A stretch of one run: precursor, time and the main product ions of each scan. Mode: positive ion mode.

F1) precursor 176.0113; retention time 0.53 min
73.9621=3.8 76.9959=11.5 77.9909=10.7
86.0059=49.6 86.9907=6.3 87.9972=3.3
95.0103=100.0 95.9994=10.9 96.9995=3.0
104.0168=45.1 107.0012=5.8 107.9907=3.9
116.0076=35.4 117.0066=4.4 125.0148=4.4
146.0097=18.3

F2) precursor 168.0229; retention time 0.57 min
77.0097=18.1 85.9543=13.1 87.0189=14.2
90.0085=13.6 91.9879=25.9 92.9944=30.7
95.0214=12.5 96.0284=11.4 100.0035=89.8
100.9985=20.8 101.9954=32.1 102.9714=10.4
103.9739=8.0 108.0178=100.0 109.0101=39.1
110.9973=18.2 120.9830=19.6 138.0188=53.8
138.9828=7.5 139.0212=7.6

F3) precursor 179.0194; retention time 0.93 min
101.0038=100.0 140.0098=20.7 142.9799=10.7
143.9879=7.2 144.9845=8.5 148.1534=4.9
157.0122=7.5 159.0093=39.1

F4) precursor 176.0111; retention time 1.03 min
77.9937=6.1 85.9161=11.2 86.0047=89.2
86.0974=7.0 86.9942=19.8 88.0024=11.1
94.9801=11.7 95.0110=100.0 95.9991=34.2
97.9941=5.7 104.0166=74.2 107.0040=11.3
107.9899=10.2 109.0235=7.2 116.0068=70.5
117.0058=6.7 117.9995=14.3 125.0118=26.9
129.0112=10.0 137.0038=6.6 146.0113=8.1
146.1580=8.4 159.8113=3.3

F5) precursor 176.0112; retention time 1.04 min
77.0000=3.5 77.9884=10.1 85.9890=7.7
86.0048=33.2 86.9925=4.0 95.0088=100.0
96.0019=21.7 99.9754=4.5 103.9887=3.2
104.0138=18.4 105.0146=6.5 116.0066=34.2
118.9480=3.4 122.9708=3.3 125.0111=19.0
126.0077=4.7 129.0096=5.7 137.0069=10.9
146.0087=5.3

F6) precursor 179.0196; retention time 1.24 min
101.0052=100.0 115.0501=6.0 124.9604=13.0
140.9993=5.0 159.0066=28.1

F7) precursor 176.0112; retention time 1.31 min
76.9970=7.7 77.9900=5.4 85.9766=3.9
86.0038=24.2 86.9943=4.5 89.0203=4.5
95.0101=100.0 95.1178=3.8 95.9987=4.6
99.9897=3.8 104.0153=17.1 105.0144=4.0
106.9994=3.3 116.0049=19.4 119.8547=3.7
119.9269=4.7 125.0112=6.3 146.0063=3.4

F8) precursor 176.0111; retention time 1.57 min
72.9896=3.9 86.0032=16.9 86.9936=9.6
87.9966=6.5 91.9790=5.0 95.0103=100.0
95.9958=9.1 98.9840=3.7 102.9482=3.7
103.9802=5.3 104.0144=50.2 107.0012=16.8
113.0177=3.0 116.0058=27.5 125.0122=15.3
137.0025=5.4 146.0078=12.0

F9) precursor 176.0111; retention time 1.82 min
76.9990=3.2 86.0054=46.8 86.9939=12.0
94.9833=4.6 95.0095=100.0 95.9995=6.0
103.1162=3.3 104.0135=31.6 107.0020=3.1
108.9947=3.3 109.0253=3.8 109.9870=6.3
116.0074=23.7 125.0123=7.0 137.0070=5.7
142.0899=3.2 146.0090=9.6

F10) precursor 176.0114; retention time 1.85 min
81.9268=3.7 86.0049=40.2 86.9927=8.6
94.9016=4.9 95.0095=100.0 96.0065=8.1
99.0083=3.2 104.0153=31.1 107.0043=6.7
116.0070=29.1 116.9937=3.8 125.0102=8.0
127.0080=4.5 146.0104=3.3

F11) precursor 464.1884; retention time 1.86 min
127.0354=18.0 186.1033=4.8 193.0504=94.1
194.0543=10.2 211.0636=3.2 220.0740=12.2
235.0966=100.0 236.0965=5.8 361.1237=8.7
420.1964=69.6 421.2000=12.9

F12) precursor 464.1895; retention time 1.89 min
127.0349=15.6 157.0413=6.0 161.0233=5.3
174.0701=5.5 181.0277=4.0 186.1055=10.5
193.0484=70.4 199.0731=5.8 231.0925=3.6
235.0973=100.0 236.0793=5.9 264.0445=6.8
267.9050=5.8 273.0405=5.8 299.0027=5.4
321.0992=5.4 339.0239=4.5 345.0579=3.2
361.1409=7.2 405.1115=4.0 420.0813=3.8
420.1967=76.0 421.1968=22.6

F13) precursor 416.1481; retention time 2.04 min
84.0427=9.3 85.0316=7.6 86.0303=3.5
101.9599=3.6 130.0506=100.0 150.0793=4.3
154.0678=11.1 155.0516=5.6 166.0627=13.8
172.9524=3.3 181.0941=3.4 193.0455=5.9
197.0473=6.9 201.9796=3.2 210.0561=31.8
211.0577=5.4 215.9892=4.6 227.0832=35.2
228.0679=47.3 229.0640=4.4 235.0960=7.3
247.0186=4.6 259.0812=3.4 351.1547=4.6
356.1235=3.8 399.1108=5.6 399.1475=3.0
416.1461=20.2

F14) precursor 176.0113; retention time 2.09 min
77.0011=3.5 77.9891=11.4 86.0032=29.7
86.9946=10.6 87.0286=3.8 87.9997=3.9
95.0096=100.0 96.0080=5.7 100.0217=4.4
104.0165=29.7 105.0879=5.6 109.9902=7.5
116.0068=40.3 117.9999=3.6 120.9615=3.3
134.9826=3.6 146.0075=7.0

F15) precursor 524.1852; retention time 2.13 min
193.0504=5.1 226.0386=4.3 228.0374=4.9
235.0439=17.7 235.0962=9.0 237.0414=17.4
242.0511=3.6 249.0603=12.8 251.0575=4.2
253.1069=16.3 258.0651=38.5 260.0630=10.0
267.0712=3.2 272.0819=5.6 281.0868=23.4
290.0915=12.5 309.0638=5.9 327.0740=3.5
398.1308=100.0 399.1349=10.5

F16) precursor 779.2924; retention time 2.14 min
275.0898=100.0 276.0940=10.7 527.1877=14.1
528.1877=3.4

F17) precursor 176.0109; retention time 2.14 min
77.9895=33.3 81.9965=11.3 86.0053=84.6
87.0006=8.9 95.0097=100.0 96.0084=7.9
97.0056=28.2 98.9875=9.7 104.0140=41.1
105.0120=13.4 116.0051=53.3 116.9747=12.2
136.9934=11.5 146.0070=31.3 147.0072=13.1
171.0006=8.4

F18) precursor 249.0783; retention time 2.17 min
131.0350=2.9 131.0570=3.0 147.0394=3.4
149.0256=8.5 161.0233=3.3 161.0575=5.4
175.0358=3.3 177.0546=13.5 191.0073=3.0
193.0836=5.5 203.0678=3.1 205.0487=42.8
206.0583=14.9 233.0450=47.3 234.0539=94.2
235.0552=4.8 249.0761=100.0

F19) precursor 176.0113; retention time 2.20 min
77.0010=4.1 86.0059=30.4 86.9956=11.4
94.9473=4.0 95.0093=100.0 96.0041=6.8
97.0071=3.1 102.9530=4.0 104.0129=30.3
106.9997=11.2 108.9971=5.2 109.9883=6.1
116.0058=63.7 117.0078=7.4 119.9909=4.2
125.0138=9.7 134.9784=3.5 136.9568=5.9
137.0057=3.4 146.0110=16.1

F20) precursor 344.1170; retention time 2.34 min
77.0402=3.0 93.0329=5.8 95.0512=3.4
106.0367=3.1 109.0454=4.0 118.0651=5.9
134.0602=27.6 155.0782=4.1 162.0556=47.6
180.0665=56.5 182.0937=3.4 189.0549=6.0
196.0842=3.2 198.1113=4.5 204.9655=3.3
209.0778=4.0 217.0505=24.8 218.0173=3.5
218.0399=3.4 218.0629=3.7 222.0506=3.3
225.0954=3.2 232.0616=3.7 259.0583=3.9
265.0598=3.3 266.0692=4.6 267.0973=4.0
281.0767=3.1 282.1145=14.5 284.0907=4.9
299.1034=3.0 326.1048=100.0 327.1040=11.5
344.1161=11.2

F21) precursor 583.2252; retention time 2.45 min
143.0874=22.9 157.1004=95.7 172.1207=27.9
175.1102=21.0 181.0976=21.2 183.1155=32.9
193.0951=24.1 199.1115=33.7 201.1263=40.0
207.1169=29.6 211.1150=20.6 221.0905=24.5
224.1568=20.9 227.1075=25.0 233.1345=20.4
237.0988=20.7 251.1371=23.0 261.1325=20.4
291.1785=26.5 293.1538=53.7 303.1390=20.2
307.1286=27.2 311.1622=33.1 321.1499=39.7
330.1230=20.1 339.1566=41.5 349.1464=29.2
381.1755=53.6 391.1545=28.6 409.1663=22.4
427.1748=89.6 428.1799=42.2 445.1891=66.0
455.1712=40.4 487.1956=100.0 488.1972=34.4

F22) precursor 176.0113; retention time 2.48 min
77.0028=3.7 77.9886=3.9 86.0050=33.0
86.9927=15.6 95.0100=100.0 95.9995=26.4
97.0052=4.9 104.0137=45.3 107.0001=6.5
113.0192=5.8 115.9756=3.7 116.0062=17.8
116.9960=4.3 125.0112=28.9 137.0057=6.5
138.9967=3.0 146.0078=15.0

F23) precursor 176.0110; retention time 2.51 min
71.0097=6.0 76.9998=17.6 77.9906=11.6
86.0047=38.0 86.9989=8.2 87.9938=3.8
90.9851=5.2 95.0089=100.0 95.0324=3.1
96.0092=9.4 97.9982=4.5 98.9820=5.8
100.9864=5.0 103.9565=3.6 104.0145=38.9
107.9897=3.5 111.0216=3.7 116.0069=34.1
116.9933=3.9 125.0112=21.6 146.0076=20.1
166.9501=3.2

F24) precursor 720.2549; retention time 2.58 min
119.0502=5.3 147.0451=8.7 175.0400=31.7
176.0432=4.2 207.0667=100.0 208.0693=8.7
351.1101=7.4 369.1193=15.6

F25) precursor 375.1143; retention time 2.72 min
81.0334=6.2 105.0672=8.3 107.0403=8.3
121.0643=6.1 121.1004=15.2 138.0413=5.2
141.0470=5.0 144.0550=10.0 149.0642=19.7
150.0682=6.8 152.1200=7.0 161.1313=4.3
163.1123=4.5 183.0914=7.1 188.0910=3.7
189.0525=5.8 190.0576=6.0 195.0688=14.2
196.0374=5.5 201.0917=6.5 204.0760=7.7
219.1050=45.9 220.0991=5.0 221.0808=3.5
226.0415=8.0 229.0433=4.4 235.0942=7.0
237.0834=4.3 237.1134=100.0 238.1118=6.9
250.1465=5.9 278.2113=4.7 291.3593=8.6
307.1554=5.6 347.1319=4.9

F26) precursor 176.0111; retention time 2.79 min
74.9866=6.4 77.0029=17.3 77.9764=4.4
80.9912=5.7 85.1140=4.7 85.9497=3.3
86.0049=67.3 86.0915=3.3 86.9913=14.7
87.9301=3.2 94.9834=7.8 95.0095=100.0
96.0058=8.7 97.0049=5.1 99.0049=3.7
100.9831=4.0 104.0151=73.1 105.0172=4.9
107.0008=4.0 116.0068=48.3 116.9945=5.0
118.9484=3.4 125.0138=17.9 137.0067=11.4
146.0094=37.5

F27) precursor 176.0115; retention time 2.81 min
76.9980=17.8 78.9651=5.6 78.9848=3.4
86.0038=39.6 86.9927=10.7 95.0100=100.0
95.0340=3.6 95.1046=3.9 96.0015=8.6
99.9906=3.9 103.8711=5.1 104.0149=21.2
106.9482=3.6 107.9911=5.5 108.9891=3.7
116.0066=44.8 116.9965=6.7 119.0000=5.7
120.0007=4.0 125.0135=18.1 127.0075=4.2
137.0003=3.1 137.9993=5.7 146.0118=18.7

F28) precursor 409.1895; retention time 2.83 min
95.0873=24.9 96.0895=11.8 113.0905=18.5
128.0639=22.2 130.0635=12.3 141.0888=21.9
144.0204=11.5 155.1104=16.5 175.0434=18.6
188.0442=26.9 189.1332=12.3 199.1091=11.7
204.0414=23.2 207.0668=11.5 213.0892=14.3
219.0674=100.0 220.0684=13.5 221.0799=15.4
227.1064=27.4 228.0822=12.8 231.0710=23.4
232.0703=20.0 234.0531=24.6 245.0834=47.2
249.0746=25.8 256.0792=11.7 260.0659=14.6
271.0970=94.7 275.0924=55.4 285.1131=15.5
289.1121=11.1 313.1478=54.0 314.1318=11.0
314.1584=12.3 327.1425=10.4 341.1376=33.6

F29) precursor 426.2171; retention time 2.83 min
95.0865=65.6 111.0792=13.0 112.0437=13.2
113.0973=85.3 119.0914=12.5 141.0926=33.3
142.0951=13.6 155.1098=27.5 159.1016=15.0
169.0709=21.1 170.1119=14.4 191.0369=20.0
199.1142=36.0 215.1120=18.7 219.0393=17.1
219.0653=100.0 227.1111=28.9 229.0466=20.5
234.0574=23.4 245.0798=20.5 247.1038=13.6
249.0778=37.2 271.0970=68.3 272.0053=19.1
272.1014=27.1 275.0620=24.9 284.1740=13.8
291.0449=17.6 298.1310=13.3 301.0443=12.3
313.1459=38.3 341.1392=55.8 342.1427=25.5
345.1747=41.0 360.1520=16.8 391.1803=29.9

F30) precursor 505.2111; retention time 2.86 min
90.0557=4.0 105.0792=3.2 119.0826=3.0
176.0467=3.3 187.1513=6.5 189.1221=4.2
191.0728=12.1 193.0031=4.4 193.0490=61.9
195.1066=4.8 209.0872=15.7 219.1051=5.9
220.0726=23.1 221.0760=7.5 227.1314=3.2
235.0971=100.0 236.0993=7.1 253.1092=76.2
253.1733=4.5 254.1119=4.7 266.1917=3.1
303.1263=5.5 328.1352=3.9 462.2075=3.5
505.2065=6.3

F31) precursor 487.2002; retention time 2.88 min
178.0280=6.7 193.0511=53.5 194.0540=6.6
220.0732=14.9 235.0981=100.0 236.1014=10.7
253.1089=24.6 487.1996=12.8

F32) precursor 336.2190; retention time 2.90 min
81.0368=5.0 91.0552=100.0 92.0578=8.1
101.9510=21.4 105.0379=15.2 116.0634=5.2
117.0727=3.4 118.1235=11.9 128.0628=5.0
129.0734=5.3 141.0731=16.9 144.1051=4.9
159.0812=3.1 161.0992=5.7 164.9411=3.8
179.9640=5.6 187.0782=47.9 188.0827=5.3
197.9706=6.5 206.2492=3.6 304.2096=7.1

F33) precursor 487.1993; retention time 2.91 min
167.0728=5.5 177.0468=3.4 178.0246=8.2
193.0513=50.5 194.0547=9.9 205.0464=4.0
205.0704=3.4 207.1158=4.4 219.0671=3.4
220.0738=5.4 221.0772=3.1 235.0963=100.0
236.0999=10.1 253.1091=21.5 473.1932=4.3
487.1957=16.9

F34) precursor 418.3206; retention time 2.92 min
81.0714=29.8 95.0881=11.7 99.0844=14.9
104.0712=100.0 105.0687=22.2 107.0855=7.8
109.1035=9.7 122.1022=10.1 129.0716=15.5
138.0555=8.5 149.1366=15.3 203.0705=4.4
229.0197=11.9 233.9369=16.1 261.2187=8.5
267.0193=6.9 269.1303=7.5 279.2332=18.9
293.1985=5.8 322.2820=6.7 350.2519=5.2
351.2744=8.4 364.2855=12.3 382.3007=12.0
400.2554=13.3

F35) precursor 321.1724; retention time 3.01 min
84.9602=16.8 86.9640=4.1 91.0567=17.4
113.0985=4.3 132.0533=4.4 135.0451=4.2
137.0941=13.7 150.0112=5.1 150.0327=14.5
164.9708=9.7 165.0217=24.2 175.0389=5.3
178.0115=7.7 178.0609=4.0 179.0347=27.8
179.0724=4.4 181.2044=6.0 183.0202=8.5
184.9865=4.2 193.0492=11.1 193.0837=4.2
205.0514=16.9 206.0880=5.9 207.0652=17.1
209.0809=3.9 220.0761=21.3 221.0840=17.3
222.0711=6.1 234.0945=4.9 235.0979=9.5
251.1304=5.1 259.0034=4.0 261.1118=19.6
279.1263=51.1 303.1564=18.5 321.1690=100.0

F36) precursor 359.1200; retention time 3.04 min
91.0531=4.3 105.0715=4.9 116.0603=3.8
117.0667=3.7 123.0431=3.3 131.0866=7.8
144.0632=4.6 145.0674=4.8 147.0464=3.3
149.0601=26.2 160.0855=3.8 161.0997=4.4
162.0653=8.2 163.0764=17.1 163.1115=3.5
165.0562=11.4 167.0712=11.8 176.0860=7.6
179.0570=5.8 189.0564=10.2 190.0620=3.2
191.1091=10.7 201.0949=5.2 204.0739=5.5
219.1039=100.0 220.1059=5.3 237.1121=91.6
238.1121=8.6

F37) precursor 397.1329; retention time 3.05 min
91.0544=4.0 110.0374=18.0 121.0717=3.3
135.0438=6.4 137.0267=5.9 141.0712=5.3
147.0426=10.1 159.0469=4.6 161.0533=3.6
163.0401=8.5 175.0402=13.1 176.0461=11.4
187.0398=4.7 191.0419=10.2 203.0374=28.9
204.0424=13.2 205.0514=13.3 209.0478=5.6
211.0762=3.3 216.0867=4.2 217.0574=3.9
231.0951=3.2 232.0381=9.9 233.0472=19.8
245.0853=3.3 247.0935=5.3 255.0656=3.3
259.0974=16.5 267.0660=4.6 271.0599=4.2
273.0727=11.6 295.0598=7.8 313.0738=7.7
341.0670=50.7 342.0732=5.8 397.1304=100.0

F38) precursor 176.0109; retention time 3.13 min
71.9489=4.9 77.0007=8.0 77.9893=3.7
78.1069=3.3 85.9673=4.7 86.0043=36.5
86.9971=11.8 88.0006=3.8 95.0098=100.0
96.0003=6.9 97.0069=6.1 97.9960=11.2
102.9447=4.3 104.0150=37.1 105.0129=8.9
106.9984=4.6 116.0060=34.0 125.0130=11.7
126.0094=3.5 138.0036=5.5 146.0092=20.2

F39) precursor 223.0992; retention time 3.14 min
95.0477=5.2 97.0290=6.2 105.0514=3.2
105.0719=5.8 107.0485=6.5 107.0847=3.8
123.0462=4.4 135.0844=2.5 138.0329=16.0
139.0376=6.8 141.0200=4.4 147.0426=2.7
150.0342=3.3 151.0367=3.5 151.0764=5.2
165.0212=8.4 166.0305=4.6 175.0696=2.7
179.0350=12.2 179.0718=18.9 180.0365=5.4
181.0517=83.8 181.0883=3.7 182.0482=2.8
205.0813=4.6 207.0705=4.4 223.0981=100.0

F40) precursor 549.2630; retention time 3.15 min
83.0848=5.3 86.0985=4.4 91.0557=30.5
92.0573=5.9 116.1136=4.7 121.8724=4.1
152.1098=8.7 158.0599=20.4 170.1161=20.2
184.0767=7.2 189.1061=4.5 191.0439=4.0
196.1039=11.0 199.0957=4.2 212.0646=25.0
213.0723=8.4 226.0759=40.1 227.0793=14.9
228.0782=5.3 239.0677=6.1 257.1812=4.5
266.0938=4.4 281.1644=4.2 327.1733=17.3
328.1853=5.4 345.1840=7.5 355.1526=4.3
397.1789=10.7 402.3041=5.1 415.1955=20.3
471.1668=9.3 471.1975=15.7 513.2440=16.9
531.2488=42.0 532.2566=6.4 549.2611=100.0

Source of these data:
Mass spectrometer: Maxis II HD Bruker q-TOF
Sample: run type: standard; material: (2R)-8-ethyl-7-hydroxy-5-methoxy-2-methyl-2,3-dihydrochromen-4-one
Title: NIH NGC Natural Products 2406 Standards analyzed by untargeted LC-MS/MS in positive ionization mode - part 1
Keywords: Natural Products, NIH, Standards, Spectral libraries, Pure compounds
